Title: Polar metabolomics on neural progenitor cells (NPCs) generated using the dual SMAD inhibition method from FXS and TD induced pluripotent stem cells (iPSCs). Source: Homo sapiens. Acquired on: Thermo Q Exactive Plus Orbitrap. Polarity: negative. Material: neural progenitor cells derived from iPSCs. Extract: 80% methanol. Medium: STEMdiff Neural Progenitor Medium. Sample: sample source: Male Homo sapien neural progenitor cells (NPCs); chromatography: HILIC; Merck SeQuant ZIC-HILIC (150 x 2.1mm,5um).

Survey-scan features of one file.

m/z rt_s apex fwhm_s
123.044 783 2.5e6 43
106.040 785 2.3e7 9
173.103 786 1.4e7 24
172.957 786 3.4e6 41
131.081 786 2.6e6 23
94.979 791 6.5e6 57
107.035 805 1.2e7 42
109.039 805 9.1e6 16
132.055 805 6.8e6 16
91.029 805 4.6e6 54
122.035 805 4.1e6 14
136.050 805 3.6e6 17
107.043 805 1.6e6 86
106.040 813 2.6e7 11
123.044 813 2.5e6 36
121.028 825 1.8e6 114
106.040 835 2.5e7 20
136.050 836 3.5e6 33
123.044 838 2.4e6 14
94.003 852 1.4e6 6
123.044 862 2.4e6 94
106.040 867 3.4e7 12
107.035 867 1.6e7 27
109.039 867 1.1e7 29
132.055 867 8.7e6 27
145.051 867 6.6e6 29
91.029 867 5.1e6 23
122.035 867 5.1e6 6
148.050 867 4.7e6 29
136.050 867 4.1e6 24
131.035 867 4.0e6 29
163.061 867 3.9e6 29
134.035 867 3.7e6 29
92.024 867 3.4e6 14
121.051 867 3.1e6 29
118.040 867 3.0e6 27
157.051 867 2.9e6 27
105.044 867 2.7e6 29
120.055 867 2.6e6 30
130.040 867 2.6e6 20
